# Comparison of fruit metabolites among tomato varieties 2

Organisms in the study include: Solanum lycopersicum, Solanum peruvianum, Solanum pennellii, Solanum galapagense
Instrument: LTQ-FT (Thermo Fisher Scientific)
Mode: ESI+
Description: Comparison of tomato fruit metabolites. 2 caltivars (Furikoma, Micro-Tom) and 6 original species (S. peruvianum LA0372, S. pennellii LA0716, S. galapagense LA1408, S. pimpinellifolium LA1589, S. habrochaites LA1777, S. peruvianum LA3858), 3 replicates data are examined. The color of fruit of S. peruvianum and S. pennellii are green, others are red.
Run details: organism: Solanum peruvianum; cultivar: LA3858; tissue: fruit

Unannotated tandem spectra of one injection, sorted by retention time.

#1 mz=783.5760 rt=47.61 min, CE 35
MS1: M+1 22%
278.2050   24; 479.3214   7; 502.4105   100; 503.4404   49; 520.3027   15; 521.3177   15
523.1761   7; 547.7780   5; 553.6787   9; 565.1415   7; 599.2213   9; 600.5824   4
642.3055   19

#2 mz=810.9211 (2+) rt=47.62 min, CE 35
665.7590   10; 666.5364   5; 680.0406   44; 680.9537   7; 722.6011   9; 727.6771   4
736.6525   100; 788.0361   17; 788.8951   5; 793.2966   4; 1065.4222   9; 1164.4878   13
1165.4669   7; 1221.5077   5

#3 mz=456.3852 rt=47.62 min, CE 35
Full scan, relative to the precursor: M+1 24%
136.1124   9; 138.0476   100; 161.1827   8; 248.1972   13; 262.2598   9; 290.1853   16
301.3265   18; 304.2938   14; 318.2183   11; 319.2171   19; 332.2679   15; 336.3935   11
344.2310   15; 346.3048   17; 358.4293   16; 360.3790   18; 372.3982   17; 374.4292   27
386.3579   16; 400.3954   18; 438.8186   20; 439.5247   34

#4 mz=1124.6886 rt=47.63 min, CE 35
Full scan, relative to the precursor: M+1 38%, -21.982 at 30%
995.5522   8; 1038.5630   5; 1065.7988   16; 1066.5812   100; 1106.5150   28

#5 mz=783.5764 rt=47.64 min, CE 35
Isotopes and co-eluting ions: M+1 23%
379.3067   6; 384.8972   6; 422.8441   9; 453.4915   5; 502.4713   100; 503.3282   40
520.4254   41; 521.2686   27; 553.3894   27; 600.7575   7; 672.5660   25; 698.1604   5
701.8851   24; 724.5811   7; 737.2354   21; 739.2101   5; 762.9769   4; 765.4352   7

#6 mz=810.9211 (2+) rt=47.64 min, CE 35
308.3040   6; 456.2316   4; 666.0787   20; 680.0538   88; 680.9576   9; 722.3929   10
723.0424   18; 727.7612   8; 736.2782   100; 736.9958   85; 787.9846   21; 788.7957   12
793.0936   12; 793.8023   5; 801.7706   6; 994.3621   8; 1065.3927   12; 1066.4680   7
1164.4937   26; 1165.5626   20; 1221.5020   18; 1222.6411   11

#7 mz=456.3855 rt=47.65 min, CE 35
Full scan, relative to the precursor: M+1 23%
138.0113   100; 234.1709   8; 248.1803   9; 262.2426   10; 276.1598   8; 290.2160   8
301.3022   26; 304.2949   16; 316.1532   9; 318.2113   12; 330.2783   11; 332.3466   13
344.3926   9; 346.3637   15; 358.3433   12; 360.3420   21; 372.2696   16; 374.3620   20
386.1465   13; 400.4248   9; 438.7071   13; 439.4110   37

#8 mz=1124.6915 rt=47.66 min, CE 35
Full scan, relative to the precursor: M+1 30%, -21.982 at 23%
995.5095   7; 1065.8040   15; 1066.6024   100; 1067.5378   5; 1106.5203   29

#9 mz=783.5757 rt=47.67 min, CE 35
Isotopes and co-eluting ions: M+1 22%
484.5215   4; 502.4028   100; 503.3308   85; 520.6463   24; 521.3718   14; 527.2731   16
542.4689   14; 553.9694   30; 600.6335   13; 634.7763   9; 721.3179   19; 736.7130   7

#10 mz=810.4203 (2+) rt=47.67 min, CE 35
666.0543   13; 680.0457   53; 680.8732   7; 722.6179   14; 727.6811   5; 736.5361   100
737.3830   11; 787.7582   8; 788.4807   11; 793.1760   8; 994.5261   5; 1065.3997   8
1164.4905   17; 1165.4287   7; 1221.4979   7; 1222.5056   4

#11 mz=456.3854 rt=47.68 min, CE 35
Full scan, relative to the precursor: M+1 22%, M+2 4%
136.1024   8; 138.1711   100; 161.1730   7; 234.0999   7; 248.1213   7; 262.2181   9
290.3244   9; 301.2991   16; 304.1801   8; 316.0601   8; 318.3378   9; 330.3987   7
332.2784   12; 336.3433   6; 344.3864   7; 346.2746   17; 358.3699   14; 360.3979   14
372.3939   12; 374.4034   10; 386.3708   9; 439.4179   31

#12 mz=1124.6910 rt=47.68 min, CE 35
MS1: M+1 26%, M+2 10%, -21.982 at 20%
995.6288   6; 1065.7770   33; 1066.6206   100; 1105.7350   6; 1106.6014   24

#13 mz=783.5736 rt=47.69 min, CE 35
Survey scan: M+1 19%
444.1481   11; 445.1252   6; 498.7258   29; 502.4146   60; 503.3265   100; 520.4382   30
521.3561   14; 553.3058   6; 559.0566   27; 600.2905   24; 615.6906   32; 631.5972   5
637.0402   6; 638.4644   25; 643.6293   5; 685.4750   8; 758.5652   5; 765.4847   16

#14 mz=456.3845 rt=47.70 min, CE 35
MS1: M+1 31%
136.0934   9; 138.1599   100; 248.2393   13; 276.3003   14; 290.2610   13; 301.3657   17
304.3570   12; 316.3490   10; 318.3130   18; 319.2278   14; 330.2984   14; 332.3634   13
336.3699   11; 344.2101   12; 346.3741   12; 358.3995   21; 360.3071   12; 372.3584   19
374.3857   15; 386.2985   16; 400.3608   11; 439.3947   35

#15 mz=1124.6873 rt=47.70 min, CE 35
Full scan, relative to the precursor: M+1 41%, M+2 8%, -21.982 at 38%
995.5116   7; 1066.5483   100; 1067.5553   5; 1096.6282   4; 1106.5424   25

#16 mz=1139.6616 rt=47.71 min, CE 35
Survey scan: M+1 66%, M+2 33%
1010.5857   5; 1081.5378   100; 1111.5299   4; 1121.5317   40

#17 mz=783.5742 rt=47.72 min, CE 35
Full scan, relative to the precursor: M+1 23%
308.6627   20; 369.1301   7; 469.3703   23; 502.3877   69; 503.4067   100; 520.4486   40
521.4911   26; 553.2209   43; 600.7651   9; 683.3547   8; 723.3495   7; 728.4638   7
765.4230   19

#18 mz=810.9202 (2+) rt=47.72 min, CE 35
665.9865   13; 680.0204   48; 680.9948   6; 722.5846   11; 727.6370   6; 736.5633   100
737.4386   8; 787.8372   9; 788.5778   8; 994.4807   4; 1065.4199   8; 1164.5613   16
1165.5825   10; 1221.4911   8

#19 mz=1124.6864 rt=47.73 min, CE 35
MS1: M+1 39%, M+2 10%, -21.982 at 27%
995.5862   7; 1038.6255   4; 1065.7554   23; 1066.5789   100; 1096.6912   4; 1106.0251   8
1106.6516   23

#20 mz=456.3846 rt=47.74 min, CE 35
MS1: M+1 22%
136.1766   9; 138.1017   100; 164.1429   7; 248.2860   10; 262.2631   7; 276.2651   9
290.1599   8; 301.3645   20; 304.2581   9; 318.3307   19; 319.3737   10; 330.2379   9
332.3341   11; 344.2941   12; 346.3967   10; 350.2415   7; 358.3320   12; 372.3711   18
374.3666   18; 386.3289   13; 400.3770   9; 438.8708   15

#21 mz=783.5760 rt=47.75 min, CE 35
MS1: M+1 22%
444.2540   11; 458.7585   7; 469.2399   10; 488.4963   11; 502.4681   68; 503.4090   100
512.4521   9; 520.3002   29; 521.4039   31; 571.2858   39; 627.7260   5; 635.7446   6
641.8867   9; 669.4489   7; 747.9706   29

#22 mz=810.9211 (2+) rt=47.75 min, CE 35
308.3099   4; 666.0529   21; 679.7969   48; 680.4500   40; 722.6548   18; 727.5261   6
736.3694   100; 737.0125   73; 787.8309   19; 788.5903   13; 793.2227   11; 994.4307   5
1065.4447   11; 1066.4932   5; 1164.4739   28; 1165.5203   17; 1166.5676   4; 1221.4559   11
1222.5371   7

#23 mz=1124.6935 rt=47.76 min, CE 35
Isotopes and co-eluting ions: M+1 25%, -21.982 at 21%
995.6194   7; 1065.7421   36; 1066.6428   100; 1105.7390   7; 1106.6213   25

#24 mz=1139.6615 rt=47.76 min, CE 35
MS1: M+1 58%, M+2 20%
1010.5107   4; 1081.5586   100; 1121.5753   40

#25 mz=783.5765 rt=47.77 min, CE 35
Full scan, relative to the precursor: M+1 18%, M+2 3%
245.2573   21; 262.8954   23; 347.3206   17; 395.1569   6; 435.3834   10; 444.2416   12
480.5040   7; 499.3689   15; 502.2772   73; 503.3132   100; 507.4166   18; 520.6538   23
521.3458   13; 571.2352   11; 579.0126   11; 598.8401   14; 600.3553   22; 607.5154   9
671.0516   13; 727.1890   13; 731.1011   34; 765.8888   31

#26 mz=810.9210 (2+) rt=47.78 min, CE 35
666.0239   15; 679.8218   27; 680.4686   23; 722.6201   13; 727.8718   6; 736.5698   100
737.3931   10; 788.1183   19; 793.2029   10; 794.0638   4; 994.5410   5; 1065.4852   6
1066.5498   5; 1164.5133   15; 1165.5330   10; 1221.4515   6

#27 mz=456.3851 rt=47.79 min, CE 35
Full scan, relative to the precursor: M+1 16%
136.1780   9; 138.0375   100; 161.1872   6; 301.2344   21; 302.3032   10; 304.1533   11
316.1328   7; 319.3963   11; 330.3100   12; 332.3402   14; 336.3902   11; 344.2835   6
346.4105   11; 358.2607   12; 360.4242   14; 372.3543   17; 374.4121   12; 386.3529   12
400.4934   13; 411.4048   6; 438.2825   10; 439.3930   53

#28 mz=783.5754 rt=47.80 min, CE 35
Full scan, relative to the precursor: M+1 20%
351.1088   15; 444.3816   27; 502.4155   79; 503.3510   44; 508.3289   7; 520.3926   32
521.4062   100; 551.5056   14; 553.3256   7; 554.1590   51; 599.5453   16; 601.6923   11
642.5944   43; 654.8730   19; 727.8452   11; 743.9429   21

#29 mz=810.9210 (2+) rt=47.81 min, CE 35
308.2253   4; 665.8165   10; 666.5013   9; 680.0667   80; 680.9317   9; 722.5998   24
727.7040   8; 736.3519   100; 737.0027   73; 788.0563   33; 793.1724   9; 793.8318   8
801.6553   5; 994.4584   7; 1065.4941   11; 1066.4803   5; 1164.4983   27; 1165.5634   21
1166.5413   4; 1221.4889   11; 1222.4706   9

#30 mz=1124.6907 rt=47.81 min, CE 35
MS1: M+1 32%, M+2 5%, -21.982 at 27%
995.5889   7; 1065.5742   14; 1066.5969   100; 1106.6021   26

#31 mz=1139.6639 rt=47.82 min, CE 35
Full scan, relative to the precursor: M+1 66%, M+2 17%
1081.5911   100; 1121.5773   42

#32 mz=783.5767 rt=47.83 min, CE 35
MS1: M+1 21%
447.6995   4; 502.4655   100; 503.2757   75; 520.3924   24; 521.5179   58; 537.7435   13
598.6199   6; 599.5483   12; 692.2231   13

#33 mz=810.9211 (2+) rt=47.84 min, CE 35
666.0659   12; 680.0225   45; 680.8629   7; 722.5992   11; 727.9434   7; 736.5711   100
737.4564   7; 788.0704   17; 793.1595   9; 801.6597   4; 1065.4312   6; 1164.5187   16
1165.5342   10; 1221.4673   8

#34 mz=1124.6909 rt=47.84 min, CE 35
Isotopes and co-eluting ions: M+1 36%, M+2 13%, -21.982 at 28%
995.5828   6; 1065.7006   24; 1066.5985   100; 1106.5002   31

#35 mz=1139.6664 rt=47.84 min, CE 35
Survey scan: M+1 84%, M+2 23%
1081.5381   100; 1121.5974   38

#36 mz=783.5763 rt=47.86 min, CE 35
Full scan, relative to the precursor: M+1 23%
267.1909   5; 406.2046   6; 443.6939   13; 502.4670   100; 503.5364   19; 520.2084   34
521.3420   41; 553.7851   10; 563.8865   23; 599.3607   27; 615.5132   5; 642.5493   15
667.2675   30; 742.2936   6; 765.4507   8

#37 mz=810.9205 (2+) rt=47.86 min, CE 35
666.0521   24; 680.0706   88; 680.9045   12; 722.3062   11; 722.9902   14; 727.6386   7
736.3148   96; 736.9457   100; 787.8704   26; 788.6578   16; 793.1470   16; 994.3687   7
1065.4607   12; 1066.4004   5; 1164.5316   32; 1165.4987   14; 1221.4946   11; 1222.4637   8

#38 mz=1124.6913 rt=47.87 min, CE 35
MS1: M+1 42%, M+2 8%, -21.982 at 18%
995.5791   7; 1065.6080   47; 1066.6273   100; 1105.6388   11; 1106.6187   24

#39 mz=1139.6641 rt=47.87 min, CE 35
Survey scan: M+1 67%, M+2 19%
1010.4690   4; 1081.5242   100; 1121.5813   39

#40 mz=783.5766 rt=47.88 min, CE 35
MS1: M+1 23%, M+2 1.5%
258.2322   10; 282.1352   8; 373.3687   4; 433.2717   22; 499.4238   13; 502.4484   100
503.3877   37; 520.5701   82; 521.4389   26; 530.9947   16; 546.3557   6; 554.2169   46
587.1039   9; 597.3807   7; 600.5199   14; 645.0588   20; 705.2561   11; 737.1772   8
751.3574   16; 763.4917   8

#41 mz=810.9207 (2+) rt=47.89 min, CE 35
666.0751   13; 680.0587   48; 680.9232   6; 722.6088   13; 727.6476   4; 736.5775   100
737.3821   13; 788.1357   18; 793.1649   8; 793.9401   4; 1065.4425   9; 1066.5786   4
1164.5283   18; 1165.5676   12; 1221.5017   7; 1222.4985   5

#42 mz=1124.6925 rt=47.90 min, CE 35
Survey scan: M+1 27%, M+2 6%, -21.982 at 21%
995.6328   7; 1065.6285   42; 1066.6097   100; 1067.5264   4; 1096.5757   4; 1105.6685   10
1106.6299   27

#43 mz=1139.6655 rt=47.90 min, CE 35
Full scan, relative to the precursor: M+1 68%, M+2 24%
1010.4690   5; 1081.5837   100; 1121.5515   40

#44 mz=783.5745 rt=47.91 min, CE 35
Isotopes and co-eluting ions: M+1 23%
251.8194   4; 473.4261   6; 502.3882   73; 503.5320   58; 520.2006   100; 521.3107   17
521.9230   6; 605.3361   4; 641.6647   7; 662.9346   4; 681.6094   5; 749.4942   13
765.2867   18

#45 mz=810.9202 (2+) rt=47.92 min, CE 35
666.1137   14; 680.0474   47; 680.9448   7; 722.6506   12; 736.5515   100; 737.4274   11
787.8085   9; 788.4139   8; 793.1891   7; 794.0096   4; 1065.4951   8; 1164.5281   16
1165.5186   10; 1221.5005   8

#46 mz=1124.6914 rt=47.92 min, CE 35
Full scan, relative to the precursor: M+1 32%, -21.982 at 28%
995.5708   8; 1065.7386   23; 1066.5868   100; 1067.5598   6; 1096.7168   4; 1105.9280   5
1106.6532   26

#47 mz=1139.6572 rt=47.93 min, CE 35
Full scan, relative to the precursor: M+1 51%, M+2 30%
1081.5281   100; 1121.5592   40

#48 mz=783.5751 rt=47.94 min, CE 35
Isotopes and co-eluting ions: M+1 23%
329.0589   17; 335.1834   18; 348.9407   15; 416.6531   19; 498.5126   15; 502.3923   89
503.3933   100; 505.0194   54; 519.1448   9; 520.2155   84; 521.4457   51; 525.3799   10
529.0999   13; 552.8982   29; 566.6624   16; 621.6611   12; 651.6118   24; 682.4578   15
709.2267   39; 719.3476   17; 724.5074   27; 765.0571   8

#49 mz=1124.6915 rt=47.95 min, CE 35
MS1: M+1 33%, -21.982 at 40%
995.5886   9; 1038.6108   5; 1066.1075   39; 1066.7153   100; 1096.5940   5; 1106.5847   37

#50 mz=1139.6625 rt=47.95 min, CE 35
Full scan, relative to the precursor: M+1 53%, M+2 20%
1010.4672   4; 1081.5273   100; 1121.5815   38

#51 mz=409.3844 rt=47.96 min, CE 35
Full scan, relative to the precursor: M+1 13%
133.1491   14; 144.8980   13; 147.1187   18; 159.1638   20; 163.1362   17; 173.1716   25
175.2083   25; 187.1505   31; 189.1377   17; 191.1878   14; 201.2211   17; 215.2329   91
229.1767   100; 241.2056   16; 243.2789   26; 285.3159   36; 313.2801   24; 339.3571   34
353.3687   28; 366.3519   22; 367.3302   48; 391.2872   22

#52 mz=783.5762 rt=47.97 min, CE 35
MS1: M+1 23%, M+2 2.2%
364.7018   12; 391.1099   9; 399.4058   4; 453.9543   9; 502.6066   28; 503.4921   100
504.8658   8; 520.4415   44; 521.4717   20; 553.9882   17; 600.6536   5; 685.2794   12
726.7294   5; 731.2701   12; 737.8412   20; 763.6899   20

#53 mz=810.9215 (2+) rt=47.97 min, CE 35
666.0516   13; 679.9905   51; 680.8698   5; 722.6058   13; 728.0657   5; 736.5587   100
737.3759   8; 788.0761   17; 793.1914   8; 1065.4236   9; 1164.4985   19; 1165.5315   11
1221.5308   8; 1222.5118   5

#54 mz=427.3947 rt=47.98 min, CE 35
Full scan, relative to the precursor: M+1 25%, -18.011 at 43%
215.2625   7; 245.3032   6; 409.3868   100

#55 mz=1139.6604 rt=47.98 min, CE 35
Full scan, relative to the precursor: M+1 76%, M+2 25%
1081.5723   100; 1121.5455   40

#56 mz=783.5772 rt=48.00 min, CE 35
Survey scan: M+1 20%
315.3809   8; 317.1047   11; 502.2806   80; 503.3185   25; 504.7842   8; 520.3756   100
521.4538   60; 525.5020   8; 599.4673   11; 649.1572   8; 659.0553   16; 708.7441   52
742.4946   5; 765.6838   7

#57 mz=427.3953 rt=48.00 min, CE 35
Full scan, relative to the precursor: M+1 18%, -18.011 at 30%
229.2412   5; 245.2186   7; 409.4016   100

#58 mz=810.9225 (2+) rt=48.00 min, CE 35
665.8686   11; 666.4780   7; 680.0547   49; 680.9016   4; 722.3704   7; 723.1223   8
727.6530   6; 736.5557   100; 737.3962   11; 787.8513   9; 788.6235   9; 793.3373   8
994.4221   5; 1065.4050   9; 1066.5176   5; 1164.5228   19; 1165.5353   9; 1221.4801   7
1222.5337   6

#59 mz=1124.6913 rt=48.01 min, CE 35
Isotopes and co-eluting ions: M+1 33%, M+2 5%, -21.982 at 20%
995.6235   7; 1038.6362   5; 1065.7761   34; 1066.6511   100; 1105.8478   7; 1106.6487   27

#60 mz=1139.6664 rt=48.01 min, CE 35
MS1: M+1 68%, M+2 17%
1081.5239   100; 1121.5365   38
